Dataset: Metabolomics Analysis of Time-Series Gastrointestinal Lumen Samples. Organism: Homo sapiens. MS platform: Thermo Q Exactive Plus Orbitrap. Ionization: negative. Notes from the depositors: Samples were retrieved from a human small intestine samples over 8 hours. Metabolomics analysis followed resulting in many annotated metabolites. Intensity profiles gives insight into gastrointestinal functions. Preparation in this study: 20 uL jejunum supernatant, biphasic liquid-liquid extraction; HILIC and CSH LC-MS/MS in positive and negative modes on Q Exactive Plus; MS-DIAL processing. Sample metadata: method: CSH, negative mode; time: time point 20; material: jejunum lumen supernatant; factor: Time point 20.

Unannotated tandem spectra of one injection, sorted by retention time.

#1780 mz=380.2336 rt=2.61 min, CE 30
[282.251,999],
[281.247,352],
[197.254,101]

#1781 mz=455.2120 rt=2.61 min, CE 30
[172.956,999],
[154.946,718],
[281.248,210]

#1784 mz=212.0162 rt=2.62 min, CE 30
[148.111,999],
[146.096,435],
[141.000,345],
[92.049,315],
[136.042,246],
[156.011,202],
[134.026,80]

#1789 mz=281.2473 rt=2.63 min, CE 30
[281.247,999],
[199.411,17]

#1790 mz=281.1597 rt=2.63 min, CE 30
[70.310,999]

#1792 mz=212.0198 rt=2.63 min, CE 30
[148.111,999],
[146.096,462],
[92.049,337],
[141.000,327],
[156.011,219],
[136.042,209],
[134.026,91]

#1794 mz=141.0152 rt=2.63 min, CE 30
[98.617,999],
[98.705,931]

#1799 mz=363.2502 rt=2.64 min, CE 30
[281.247,999],
[363.250,148]

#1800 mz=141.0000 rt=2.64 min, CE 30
[99.370,999],
[104.552,959],
[106.997,894]

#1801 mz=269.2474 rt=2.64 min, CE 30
[269.247,999],
[269.221,22],
[269.178,5]

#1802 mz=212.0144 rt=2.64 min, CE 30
[148.111,999],
[146.096,494],
[141.000,326],
[92.049,314],
[136.042,283],
[156.011,230],
[134.027,48]

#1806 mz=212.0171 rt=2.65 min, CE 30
[148.111,999],
[146.096,463],
[92.049,382],
[141.000,348],
[136.042,247],
[156.011,204],
[134.027,55]

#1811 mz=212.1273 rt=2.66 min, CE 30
[148.111,999],
[146.096,489],
[141.000,355],
[92.049,331],
[136.042,243],
[156.011,213],
[134.027,55]

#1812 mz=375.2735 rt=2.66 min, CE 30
[314.871,999],
[117.034,855],
[274.880,646],
[292.891,249],
[203.022,210],
[217.002,188],
[241.879,131],
[213.180,121],
[105.933,115]

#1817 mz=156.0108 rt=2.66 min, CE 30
[156.011,999],
[92.049,514],
[79.980,23]

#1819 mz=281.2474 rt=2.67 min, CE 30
[281.247,999],
[70.310,13]

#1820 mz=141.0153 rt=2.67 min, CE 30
[72.326,999],
[85.901,967],
[106.731,953],
[121.879,903]

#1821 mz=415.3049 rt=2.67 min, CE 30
[314.872,999],
[378.866,289],
[332.884,191],
[211.002,80]

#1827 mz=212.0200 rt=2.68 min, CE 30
[148.111,999],
[146.096,496],
[141.000,366],
[92.049,347],
[156.011,280],
[136.042,241]

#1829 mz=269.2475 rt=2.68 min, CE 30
[269.247,999],
[269.315,8],
[269.176,7],
[269.162,6]

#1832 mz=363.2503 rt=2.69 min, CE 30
[281.247,999],
[363.251,168]

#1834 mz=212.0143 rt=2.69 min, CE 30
[148.111,999],
[146.096,471],
[141.000,330],
[92.049,317],
[156.011,231],
[136.042,222],
[212.011,69],
[197.811,50]

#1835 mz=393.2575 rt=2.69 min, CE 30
[197.839,999],
[314.872,346],
[131.776,190],
[71.341,184]

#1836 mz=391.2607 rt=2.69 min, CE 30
[331.267,999],
[82.940,157],
[305.334,155],
[236.097,150]

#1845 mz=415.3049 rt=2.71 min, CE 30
[201.515,999],
[140.154,602],
[152.927,575],
[136.528,570],
[90.275,546]

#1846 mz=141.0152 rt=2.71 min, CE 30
[141.018,999]

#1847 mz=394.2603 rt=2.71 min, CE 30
[112.440,999],
[111.486,900],
[219.718,858],
[221.790,827],
[95.999,809],
[116.295,782],
[135.492,780],
[70.199,717],
[72.445,712],
[265.925,712]

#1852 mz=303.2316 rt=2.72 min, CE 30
[303.232,999],
[203.026,8]

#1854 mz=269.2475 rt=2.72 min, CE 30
[269.247,999],
[269.316,10],
[269.160,5]

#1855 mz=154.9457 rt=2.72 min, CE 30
[154.946,999]

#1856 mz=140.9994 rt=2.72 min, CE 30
[122.769,999],
[109.730,983],
[73.623,974],
[84.902,935],
[86.295,932]

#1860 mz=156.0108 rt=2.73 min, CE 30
[156.011,999],
[92.049,490],
[78.972,22]

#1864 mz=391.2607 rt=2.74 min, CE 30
[331.266,999],
[72.988,560],
[304.199,527],
[322.992,506]

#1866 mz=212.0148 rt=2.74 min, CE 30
[148.111,999],
[146.096,432],
[92.049,329],
[141.000,297],
[136.042,212],
[156.011,209]

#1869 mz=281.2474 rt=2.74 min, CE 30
[281.247,999],
[70.310,12]

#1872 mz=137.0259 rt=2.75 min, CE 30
[94.979,999],
[76.968,178],
[81.379,77],
[108.047,71],
[81.313,64]

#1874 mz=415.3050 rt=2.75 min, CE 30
[314.871,999],
[201.520,385],
[162.322,312],
[87.350,258],
[88.904,254]

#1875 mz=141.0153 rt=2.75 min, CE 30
[82.102,999],
[105.008,993],
[78.048,951],
[130.040,908],
[81.871,899],
[90.087,895],
[78.079,893],
[70.022,882],
[85.884,872],
[126.079,865],
[125.039,857],
[105.015,855],
[121.061,836],
[74.886,836],
[100.021,818],
[72.877,799],
[106.073,798],
[138.178,772]

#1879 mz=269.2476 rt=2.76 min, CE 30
[269.247,999],
[269.222,21],
[269.177,8]

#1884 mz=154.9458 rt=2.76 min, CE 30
[154.946,999],
[72.991,11]

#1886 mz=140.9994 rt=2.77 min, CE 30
[105.295,999],
[76.280,860]

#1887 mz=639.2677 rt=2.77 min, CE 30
[465.302,999],
[96.958,240]

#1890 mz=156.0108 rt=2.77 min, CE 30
[156.011,999],
[92.049,469],
[79.979,21]

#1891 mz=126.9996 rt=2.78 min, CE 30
[72.340,999],
[70.447,986]

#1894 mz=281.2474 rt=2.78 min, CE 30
[281.247,999],
[197.825,18]

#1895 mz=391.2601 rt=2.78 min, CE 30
[331.266,999],
[201.186,222],
[259.794,115]

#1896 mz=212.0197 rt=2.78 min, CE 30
[148.111,999],
[146.096,507],
[141.000,320],
[92.049,286],
[136.042,247],
[156.011,198],
[198.934,52],
[93.033,50]

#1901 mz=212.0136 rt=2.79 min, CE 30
[148.112,999],
[146.096,455],
[141.000,353],
[92.049,334],
[136.042,239],
[156.011,224],
[134.026,53]

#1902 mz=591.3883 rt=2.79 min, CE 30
[591.389,999],
[113.023,640],
[149.059,360],
[85.028,311],
[75.007,215],
[415.357,176],
[400.334,149],
[99.007,131],
[71.012,124],
[95.012,123],
[175.023,123],
[117.018,43],
[87.007,35],
[129.018,34],
[203.018,32]

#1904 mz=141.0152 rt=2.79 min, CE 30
[90.083,999],
[73.449,961],
[92.275,948],
[138.550,880],
[122.192,875]

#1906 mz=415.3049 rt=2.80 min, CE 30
[314.872,999],
[332.884,463],
[378.864,219]

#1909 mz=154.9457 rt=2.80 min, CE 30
[154.946,999],
[72.991,9]

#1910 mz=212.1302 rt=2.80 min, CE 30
[148.111,999],
[146.096,441],
[141.000,359],
[92.049,338],
[136.042,236],
[156.011,224],
[134.027,48]

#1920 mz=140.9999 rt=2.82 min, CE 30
[120.920,999],
[123.866,828],
[78.932,815]

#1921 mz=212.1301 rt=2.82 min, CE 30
[148.111,999],
[146.096,486],
[92.049,330],
[141.000,300],
[136.042,235],
[156.011,204],
[197.814,50],
[134.026,49]

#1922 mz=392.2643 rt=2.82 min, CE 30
[332.269,999],
[87.051,608],
[121.330,539],
[188.723,524],
[103.903,468],
[87.286,460],
[99.278,454]

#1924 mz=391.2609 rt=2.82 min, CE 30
[331.265,999],
[199.404,561],
[269.248,217],
[317.629,185],
[139.793,164],
[115.581,150]

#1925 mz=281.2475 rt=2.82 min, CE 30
[281.247,999],
[70.310,12]

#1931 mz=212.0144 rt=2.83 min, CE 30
[148.111,999],
[146.096,474],
[141.000,362],
[92.049,359],
[136.042,290],
[156.011,250]

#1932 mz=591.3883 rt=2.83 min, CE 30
[591.388,999],
[113.023,453],
[149.059,318],
[85.028,274],
[415.357,113],
[141.015,87],
[75.007,77],
[99.007,75],
[203.021,69],
[400.338,65],
[117.018,64],
[175.025,63],
[199.164,59],
[93.890,56],
[424.933,56],
[163.832,51],
[73.094,50]
